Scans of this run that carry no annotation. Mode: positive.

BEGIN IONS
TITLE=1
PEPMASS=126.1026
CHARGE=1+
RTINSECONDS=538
126.103 100
109.076 38
85.077 30
86.084 12
82.066 9
84.081 7
83.061 5
99.092 5
96.081 3
81.045 3
84.056 2
98.072 2
111.079 2
97.076 2
84.069 1
85.040 1
112.063 1
END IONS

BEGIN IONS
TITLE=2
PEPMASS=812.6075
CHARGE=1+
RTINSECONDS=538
199.169 100
227.200 96
812.608 61
171.138 8
255.231 7
337.310 4
243.194 2
271.227 2
117.055 2
89.060 2
133.086 1
359.278 1
331.249 1
117.091 1
END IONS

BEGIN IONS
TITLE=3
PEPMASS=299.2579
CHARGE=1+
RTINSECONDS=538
299.258 100
97.102 58
263.237 51
245.226 48
83.086 47
95.086 36
111.117 34
81.071 28
281.247 27
109.101 25
123.117 24
141.127 15
135.117 13
253.251 13
165.127 13
125.133 13
149.132 12
151.112 12
END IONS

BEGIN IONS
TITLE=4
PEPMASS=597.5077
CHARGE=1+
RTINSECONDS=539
299.258 100
579.497 87
281.247 82
561.486 66
263.237 51
245.226 37
97.102 33
83.086 31
81.070 24
279.232 24
111.117 23
95.086 19
109.101 18
135.117 17
125.133 16
121.101 9
123.117 9
149.132 9
END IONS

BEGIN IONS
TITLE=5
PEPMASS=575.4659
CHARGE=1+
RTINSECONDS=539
557.456 100
575.464 40
539.446 24
403.355 18
475.379 16
389.342 16
95.086 12
279.231 10
521.432 10
291.231 10
81.071 9
189.112 9
117.091 9
173.154 8
461.361 8
229.144 8
109.101 7
107.086 7
END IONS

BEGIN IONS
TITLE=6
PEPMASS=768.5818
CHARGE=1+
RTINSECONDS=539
199.169 100
227.200 98
768.582 64
337.309 8
357.278 7
358.282 6
255.231 4
171.138 4
89.060 2
133.086 2
243.195 1
271.226 1
714.554 1
331.248 1
END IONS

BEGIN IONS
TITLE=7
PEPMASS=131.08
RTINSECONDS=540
88.005 100
85.077 73
97.010 64
115.964 32
87.004 25
131.082 12
98.048 9
107.951 9
89.940 9
113.964 8
106.015 8
116.972 4
121.966 3
90.055 3
113.071 3
114.092 3
87.044 2
83.061 2
END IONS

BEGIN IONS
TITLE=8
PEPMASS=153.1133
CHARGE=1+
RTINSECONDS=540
112.087 100
153.113 68
136.087 28
111.092 26
110.071 20
95.061 16
111.080 16
85.076 13
109.076 5
126.102 3
97.076 2
83.061 1
END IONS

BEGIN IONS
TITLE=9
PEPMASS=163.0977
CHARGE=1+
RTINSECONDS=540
163.098 100
123.079 80
82.053 66
122.071 65
81.045 45
136.087 23
140.082 10
95.061 9
146.071 5
121.076 4
97.076 3
120.056 3
98.072 3
110.071 3
108.056 1
83.061 1
109.077 1
107.061 1
END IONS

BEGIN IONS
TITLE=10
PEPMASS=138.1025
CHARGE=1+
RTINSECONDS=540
138.102 100
97.076 25
121.076 22
95.061 12
83.061 7
111.092 7
97.040 6
94.065 6
96.056 5
80.050 5
82.066 3
96.081 3
81.045 3
110.072 3
84.056 3
98.084 2
109.076 2
120.056 2
END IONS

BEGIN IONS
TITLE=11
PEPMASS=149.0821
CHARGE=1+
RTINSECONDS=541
149.082 100
108.068 66
122.071 40
108.057 15
140.081 13
107.061 12
81.045 7
85.040 6
121.028 5
95.061 2
109.076 2
109.064 2
132.055 2
83.061 1
105.045 1
82.053 1
142.969 1
82.924 1
END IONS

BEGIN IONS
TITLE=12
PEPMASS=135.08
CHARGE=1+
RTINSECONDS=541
93.045 100
94.053 96
135.079 92
84.032 10
95.061 5
108.068 4
83.025 4
108.056 3
82.053 2
81.045 2
END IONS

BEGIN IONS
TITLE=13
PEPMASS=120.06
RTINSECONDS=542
93.045 100
79.030 71
80.037 10
103.055 2
END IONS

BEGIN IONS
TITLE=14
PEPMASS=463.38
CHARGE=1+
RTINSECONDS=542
463.377 100
445.367 50
127.075 20
139.075 19
347.330 12
417.373 11
319.299 7
373.310 2
125.060 2
85.102 2
177.091 2
249.149 2
123.081 2
399.361 2
152.146 1
91.066 1
END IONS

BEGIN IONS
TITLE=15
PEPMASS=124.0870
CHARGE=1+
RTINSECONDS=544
124.087 100
83.061 25
107.061 16
97.076 14
83.056 12
81.045 7
82.053 7
80.050 4
95.061 2
83.025 2
96.069 1
84.069 1
END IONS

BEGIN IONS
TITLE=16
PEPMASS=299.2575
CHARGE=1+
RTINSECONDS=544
299.258 100
263.237 63
97.102 58
83.086 52
245.226 48
95.086 40
111.117 35
81.070 30
281.247 29
109.102 28
155.143 19
125.133 19
161.132 18
165.127 17
135.117 17
147.116 16
141.127 16
253.252 15
END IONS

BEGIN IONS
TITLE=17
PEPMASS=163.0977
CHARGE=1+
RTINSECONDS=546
163.098 100
123.079 77
122.071 62
82.053 57
81.045 43
136.087 26
140.082 12
95.061 11
146.071 7
121.076 4
97.076 4
98.072 3
120.056 3
110.072 2
83.061 2
109.076 2
107.061 2
96.069 1
END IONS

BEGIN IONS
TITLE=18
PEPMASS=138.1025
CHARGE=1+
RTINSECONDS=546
138.102 100
97.076 30
121.076 25
95.061 13
83.061 7
111.092 7
80.050 6
94.065 5
96.056 5
97.040 5
82.066 4
96.081 4
81.045 3
98.084 3
110.072 2
84.056 2
109.076 2
84.081 1
END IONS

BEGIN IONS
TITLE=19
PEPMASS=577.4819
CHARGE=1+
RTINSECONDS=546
559.470 100
577.483 38
541.461 26
173.153 22
391.356 19
463.379 15
97.102 13
117.091 12
115.112 12
523.447 11
279.231 11
81.070 9
95.086 8
121.101 7
405.371 7
477.390 6
109.101 6
123.117 6
END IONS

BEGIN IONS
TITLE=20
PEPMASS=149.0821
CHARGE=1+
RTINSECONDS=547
149.082 100
108.068 77
122.071 40
108.057 13
140.082 11
107.061 11
81.045 9
85.040 7
121.028 6
109.064 3
109.076 3
95.061 3
83.061 2
132.056 1
80.050 1
106.040 1
93.045 1
82.029 1
END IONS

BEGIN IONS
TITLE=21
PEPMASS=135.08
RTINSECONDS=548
135.079 100
94.053 99
93.045 97
84.032 10
95.061 4
108.069 3
83.025 2
82.053 2
108.056 2
81.045 2
END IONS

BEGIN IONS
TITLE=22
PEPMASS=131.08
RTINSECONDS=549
88.005 100
97.010 76
85.077 52
115.964 32
87.005 27
113.964 16
89.940 11
107.951 11
131.082 10
98.048 8
116.972 7
121.966 3
87.045 3
87.092 3
114.055 2
90.055 2
113.071 2
106.015 2
END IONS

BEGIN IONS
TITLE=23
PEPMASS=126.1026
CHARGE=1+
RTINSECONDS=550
126.103 100
109.076 45
85.076 34
86.084 15
82.066 10
84.081 8
83.061 5
99.092 5
84.056 4
97.076 2
98.071 2
81.045 2
96.081 2
85.040 2
111.079 1
95.061 1
92.050 1
109.040 1
END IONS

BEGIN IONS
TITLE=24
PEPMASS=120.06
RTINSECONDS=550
93.045 100
79.030 73
80.038 10
END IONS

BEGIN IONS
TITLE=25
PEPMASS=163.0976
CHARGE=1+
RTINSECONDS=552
163.098 100
123.079 70
122.071 58
82.053 51
81.045 42
136.087 28
140.082 11
95.061 10
146.071 5
121.076 4
98.072 3
97.076 3
120.056 3
83.061 3
109.077 2
110.071 1
119.061 1
148.075 1
END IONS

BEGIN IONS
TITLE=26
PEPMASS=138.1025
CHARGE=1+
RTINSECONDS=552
138.102 100
97.076 31
121.076 24
95.061 12
111.092 7
83.061 7
80.050 6
96.056 5
94.066 5
82.066 5
96.081 4
97.040 3
98.084 3
81.045 3
84.056 2
110.071 1
81.058 1
111.056 1
END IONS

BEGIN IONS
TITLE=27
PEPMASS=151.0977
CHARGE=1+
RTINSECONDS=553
151.098 100
111.079 74
110.072 52
124.087 16
134.071 12
109.076 8
83.061 5
84.056 5
93.045 3
107.061 2
82.066 2
85.077 2
97.076 2
108.056 2
95.061 2
96.056 1
END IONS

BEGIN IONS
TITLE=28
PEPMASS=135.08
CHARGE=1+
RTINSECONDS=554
94.053 100
135.079 98
93.045 96
84.032 9
108.069 4
95.061 3
108.056 3
120.056 1
83.025 1
81.045 1
111.056 1
79.030 1
END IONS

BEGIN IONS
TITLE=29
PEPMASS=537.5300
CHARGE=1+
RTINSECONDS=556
282.279 100
537.535 78
299.305 62
281.295 55
519.526 1
END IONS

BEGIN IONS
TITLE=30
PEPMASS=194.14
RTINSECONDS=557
194.140 100
177.113 62
112.087 44
136.087 44
153.113 41
111.092 35
110.072 26
151.097 25
85.077 16
152.118 15
152.093 12
83.061 10
95.061 8
125.082 8
109.076 8
126.103 8
138.102 7
135.066 7
END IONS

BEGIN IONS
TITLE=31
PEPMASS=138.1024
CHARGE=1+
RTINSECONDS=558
138.102 100
97.076 29
121.076 25
95.061 11
111.092 7
80.050 6
83.061 6
96.056 4
94.065 4
97.040 4
96.081 4
81.045 3
82.066 3
98.084 3
110.072 2
84.056 2
81.058 1
82.053 1
END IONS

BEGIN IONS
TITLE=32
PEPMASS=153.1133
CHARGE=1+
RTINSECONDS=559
112.087 100
153.113 63
136.087 31
111.092 25
110.072 16
95.061 14
111.080 13
85.077 9
109.076 3
126.103 2
111.067 2
113.095 2
83.061 2
END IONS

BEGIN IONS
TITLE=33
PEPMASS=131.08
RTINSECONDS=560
88.005 100
97.010 73
85.077 50
115.964 29
87.005 23
113.964 11
131.081 9
98.048 9
106.015 8
107.951 6
89.940 6
116.972 6
79.000 5
87.092 2
87.056 2
87.044 2
83.061 2
98.084 2
END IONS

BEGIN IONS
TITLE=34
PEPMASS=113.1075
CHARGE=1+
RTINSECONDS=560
96.081 100
113.107 71
83.061 29
82.066 4
86.061 4
81.058 4
79.055 4
95.061 3
85.077 3
84.081 3
86.080 3
96.045 3
90.001 2
94.065 2
99.006 1
111.092 1
80.050 1
96.008 1
END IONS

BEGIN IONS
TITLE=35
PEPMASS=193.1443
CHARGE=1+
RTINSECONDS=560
193.145 100
150.103 42
176.118 34
151.097 26
109.076 26
111.092 24
152.118 23
110.072 18
152.101 18
135.091 17
97.076 15
87.045 13
176.103 9
136.087 8
134.071 8
112.087 6
124.087 6
83.061 6
END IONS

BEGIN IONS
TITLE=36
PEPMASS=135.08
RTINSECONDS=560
93.045 100
135.079 92
94.053 91
84.032 10
95.061 3
108.056 2
83.024 2
108.069 2
81.045 2
82.053 2
120.056 1
END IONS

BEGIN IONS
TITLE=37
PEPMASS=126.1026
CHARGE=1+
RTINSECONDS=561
126.103 100
109.076 39
85.077 33
86.084 17
82.066 9
84.056 5
83.061 5
84.081 5
99.092 5
96.081 3
97.076 2
81.045 2
111.079 2
85.040 1
98.072 1
111.056 1
END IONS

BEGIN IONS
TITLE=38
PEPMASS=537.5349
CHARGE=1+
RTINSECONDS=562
282.279 100
537.535 70
281.295 55
299.305 53
519.525 2
END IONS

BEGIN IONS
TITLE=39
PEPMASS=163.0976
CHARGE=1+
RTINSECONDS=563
163.098 100
123.079 72
122.071 64
82.053 54
81.045 45
136.087 29
95.061 13
140.082 13
146.071 7
121.076 6
83.061 2
98.072 2
97.076 2
107.061 2
108.056 2
120.055 1
96.069 1
122.047 1
END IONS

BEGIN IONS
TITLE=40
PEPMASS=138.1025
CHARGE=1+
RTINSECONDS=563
138.102 100
97.076 29
121.076 25
95.061 11
83.061 7
111.092 7
80.050 6
97.040 5
94.066 4
96.056 4
81.045 4
82.066 4
98.084 3
96.081 3
84.056 2
110.071 2
96.069 2
109.076 1
END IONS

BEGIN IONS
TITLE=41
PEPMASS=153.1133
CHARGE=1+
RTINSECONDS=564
112.087 100
153.113 59
136.087 30
111.092 24
95.061 15
111.080 15
110.072 15
85.077 10
109.076 5
126.103 2
111.067 2
113.095 2
83.061 2
97.076 1
END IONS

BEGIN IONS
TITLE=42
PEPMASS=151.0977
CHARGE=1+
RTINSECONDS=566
151.098 100
111.079 74
110.072 54
124.087 14
134.071 11
109.076 9
83.061 7
84.056 6
93.045 3
107.061 2
95.061 2
82.066 2
85.077 2
97.076 1
96.056 1
81.045 1
END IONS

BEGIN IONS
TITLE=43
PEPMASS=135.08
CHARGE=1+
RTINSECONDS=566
94.053 100
93.045 100
135.079 97
84.032 9
95.061 4
108.069 4
108.056 4
81.045 3
82.053 3
83.024 2
120.056 2
END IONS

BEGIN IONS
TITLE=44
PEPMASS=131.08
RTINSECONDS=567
88.005 100
97.010 80
85.077 38
115.964 29
87.005 19
113.964 13
89.940 7
98.048 7
116.972 7
107.951 7
131.081 6
106.015 6
96.010 4
98.084 2
121.966 2
99.014 2
128.950 2
97.085 1
END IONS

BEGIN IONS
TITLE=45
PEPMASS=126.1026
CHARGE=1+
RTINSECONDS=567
126.103 100
109.076 46
85.077 36
86.084 19
82.066 10
84.081 7
84.056 6
83.061 6
99.092 5
96.081 2
97.076 2
81.045 2
85.040 2
112.063 2
111.079 1
95.061 1
98.072 1
111.055 1
END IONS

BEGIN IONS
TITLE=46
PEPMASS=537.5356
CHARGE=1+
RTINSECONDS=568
282.279 100
537.535 69
299.305 54
281.295 51
519.524 2
END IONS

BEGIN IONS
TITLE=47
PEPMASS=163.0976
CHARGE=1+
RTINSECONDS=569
163.098 100
123.079 70
122.071 63
82.053 51
81.045 43
136.087 28
140.082 11
95.061 8
146.071 6
121.076 4
98.072 4
120.055 3
97.076 3
107.061 2
83.061 2
109.076 2
110.072 2
119.060 2
END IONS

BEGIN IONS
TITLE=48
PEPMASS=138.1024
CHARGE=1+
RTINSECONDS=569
138.102 100
97.076 29
121.076 24
95.061 11
111.092 7
80.050 6
96.056 5
83.061 5
97.040 5
82.066 4
94.065 4
96.081 3
81.045 2
98.084 2
110.072 2
84.056 2
82.053 2
111.056 1
END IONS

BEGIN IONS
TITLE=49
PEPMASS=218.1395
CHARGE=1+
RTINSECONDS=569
218.140 100
177.113 30
201.113 18
175.097 8
136.087 7
176.118 7
134.071 6
178.121 6
110.071 6
150.102 5
160.086 5
191.128 5
122.072 4
142.910 4
201.797 4
203.144 4
163.097 4
109.077 4
END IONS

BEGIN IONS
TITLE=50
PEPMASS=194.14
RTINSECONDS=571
194.140 100
177.113 65
136.087 49
153.113 45
112.087 44
111.092 32
151.097 22
110.072 21
85.077 15
152.093 10
83.061 10
126.103 9
152.118 9
109.076 9
150.102 9
97.076 9
167.128 8
95.061 8
END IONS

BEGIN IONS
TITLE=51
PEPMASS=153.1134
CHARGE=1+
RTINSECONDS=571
112.087 100
153.113 53
136.087 31
111.092 24
95.061 16
110.072 12
111.080 10
85.077 10
109.076 4
111.068 2
126.103 2
97.076 1
113.095 1
83.061 1
END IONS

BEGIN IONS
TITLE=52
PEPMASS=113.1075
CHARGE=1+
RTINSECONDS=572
96.081 100
113.107 71
83.061 30
95.061 4
79.055 4
85.077 4
82.066 4
90.001 4
81.058 3
96.045 3
86.061 3
84.081 3
86.080 2
99.006 2
94.066 2
111.092 1
END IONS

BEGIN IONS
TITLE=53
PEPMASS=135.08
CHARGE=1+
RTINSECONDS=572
94.053 100
93.045 94
135.079 94
84.032 9
95.061 3
108.069 3
83.024 3
108.056 2
82.053 2
END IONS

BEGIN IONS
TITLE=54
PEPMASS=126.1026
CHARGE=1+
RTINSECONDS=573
126.103 100
109.076 45
85.077 32
86.084 20
82.066 11
84.081 9
99.092 5
83.061 5
84.056 4
97.076 2
111.079 2
81.045 2
96.081 2
98.072 1
95.061 1
85.040 1
111.055 1
END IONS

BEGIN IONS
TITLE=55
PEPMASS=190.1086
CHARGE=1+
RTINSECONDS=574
149.082 100
190.108 63
150.090 17
173.082 12
163.098 12
108.056 11
80.050 11
148.087 9
167.006 9
122.071 8
149.023 8
110.071 5
111.079 5
107.061 5
148.996 4
85.040 3
147.066 3
124.087 3
END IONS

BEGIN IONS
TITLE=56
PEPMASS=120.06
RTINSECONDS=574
93.045 100
79.030 67
80.037 9
END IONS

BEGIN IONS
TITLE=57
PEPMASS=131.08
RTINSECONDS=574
88.005 100
97.010 87
115.964 34
85.076 27
87.005 16
113.964 9
106.015 7
116.972 6
78.999 4
98.048 4
107.951 4
89.941 3
131.082 3
97.084 3
128.951 1
90.055 1
87.045 1
87.092 1
END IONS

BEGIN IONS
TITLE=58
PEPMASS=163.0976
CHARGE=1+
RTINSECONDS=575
163.098 100
123.079 78
122.071 71
82.053 57
81.045 46
136.087 26
140.082 11
95.061 8
146.071 6
121.076 5
97.076 4
98.072 3
120.056 2
83.061 2
108.056 1
109.077 1
110.072 1
122.047 1
END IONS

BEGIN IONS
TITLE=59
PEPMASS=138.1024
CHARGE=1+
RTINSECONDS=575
138.102 100
97.076 30
121.076 25
95.061 10
111.092 7
80.050 6
83.061 6
96.056 5
97.040 5
82.066 5
94.065 4
81.045 3
98.084 3
96.081 3
84.056 2
110.072 2
111.055 2
109.076 1
END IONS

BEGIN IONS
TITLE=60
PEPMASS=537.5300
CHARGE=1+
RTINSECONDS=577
282.279 100
537.534 65
299.305 62
281.294 61
519.526 2
435.884 1
211.038 1
287.940 1
176.015 1
END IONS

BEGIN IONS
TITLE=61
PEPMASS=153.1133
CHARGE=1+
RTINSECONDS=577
112.087 100
153.113 52
136.087 32
111.092 23
95.061 16
110.072 11
111.080 9
85.077 8
109.076 4
126.102 2
113.095 2
111.068 2
112.036 1
97.076 1
83.061 1
END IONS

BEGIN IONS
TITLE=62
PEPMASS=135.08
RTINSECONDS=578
93.045 100
94.053 98
135.079 95
84.032 10
95.061 4
82.053 2
108.069 2
83.024 2
81.045 2
108.056 2
120.055 1
107.061 1
112.063 1
END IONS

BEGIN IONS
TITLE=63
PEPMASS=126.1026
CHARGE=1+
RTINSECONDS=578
126.103 100
109.076 48
85.077 34
86.084 21
82.066 11
84.081 8
99.092 6
83.061 6
84.056 5
98.072 2
97.076 2
111.079 2
96.081 2
81.045 2
85.040 1
111.055 1
112.063 1
95.061 1
END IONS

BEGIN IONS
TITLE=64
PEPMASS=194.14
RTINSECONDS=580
194.140 100
177.113 73
136.087 69
112.087 49
153.113 41
111.092 32
110.072 27
151.098 20
85.077 19
152.093 11
83.061 11
152.118 11
95.061 10
150.102 9
126.103 9
109.076 9
97.077 5
148.087 4
END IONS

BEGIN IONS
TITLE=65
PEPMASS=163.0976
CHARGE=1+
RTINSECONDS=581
163.098 100
123.079 71
122.071 60
82.053 48
81.045 41
136.087 26
95.061 10
140.082 9
146.071 6
121.076 5
97.076 3
120.056 3
98.072 2
110.071 2
107.061 2
83.061 2
105.045 1
109.076 1
END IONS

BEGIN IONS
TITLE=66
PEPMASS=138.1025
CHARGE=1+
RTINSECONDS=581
138.102 100
97.076 32
121.076 27
95.061 11
111.092 8
80.050 6
83.061 6
97.040 5
82.066 4
81.045 4
94.065 3
98.084 3
84.056 3
96.056 3
96.081 2
110.071 2
111.055 1
82.053 1
END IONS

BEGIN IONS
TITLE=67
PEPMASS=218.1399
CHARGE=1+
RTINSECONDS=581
218.140 100
201.113 27
177.113 22
136.087 7
109.076 7
191.129 6
176.118 6
150.102 6
135.092 6
175.098 5
138.102 5
97.076 5
176.091 4
111.092 4
124.087 4
160.087 4
109.009 4
83.061 3
END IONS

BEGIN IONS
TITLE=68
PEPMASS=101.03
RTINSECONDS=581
84.081 100
84.069 22
86.084 11
84.045 5
83.024 4
83.061 4
76.040 3
85.053 2
83.050 1
END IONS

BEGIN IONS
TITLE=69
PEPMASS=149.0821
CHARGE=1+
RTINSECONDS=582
149.082 100
108.068 81
122.071 45
108.057 17
140.082 12
107.061 12
81.045 9
121.029 5
85.040 4
109.064 4
132.056 4
83.061 4
95.061 3
109.077 3
82.053 1
105.045 1
END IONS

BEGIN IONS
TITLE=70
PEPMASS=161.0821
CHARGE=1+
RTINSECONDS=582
161.082 100
120.056 71
121.064 32
93.045 24
134.071 23
79.030 11
138.066 8
119.060 7
96.045 7
95.061 6
108.056 4
107.061 4
144.055 4
111.056 3
92.050 3
135.067 2
83.061 2
82.053 2
END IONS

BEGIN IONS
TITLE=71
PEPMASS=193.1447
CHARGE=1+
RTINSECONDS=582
193.145 100
150.102 39
176.118 36
111.092 25
151.098 22
109.077 19
135.092 19
152.118 18
110.071 16
97.076 15
124.087 13
136.087 12
134.071 9
152.104 9
176.103 8
138.103 6
87.045 6
164.118 5
END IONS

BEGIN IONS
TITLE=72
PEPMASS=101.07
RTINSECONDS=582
84.081 100
101.071 95
84.069 15
86.084 14
84.045 4
83.061 4
76.040 2
83.025 1
END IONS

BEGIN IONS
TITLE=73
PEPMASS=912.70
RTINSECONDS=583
227.200 100
255.232 99
912.698 82
199.169 16
283.263 10
255.258 3
133.086 2
125.090 2
95.124 2
END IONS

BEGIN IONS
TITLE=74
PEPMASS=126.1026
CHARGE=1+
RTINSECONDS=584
126.103 100
109.076 44
85.077 37
86.084 20
82.066 10
84.081 8
83.061 6
99.092 5
84.056 4
97.076 3
96.081 2
81.045 2
85.040 2
111.080 1
98.072 1
95.061 1
111.056 1
80.050 1
END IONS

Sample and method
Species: Homo sapiens
Mass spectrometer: Q Exactive
Sample: method: Q Exactive; material: feces
Data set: AMG SeedGrant
MassIVE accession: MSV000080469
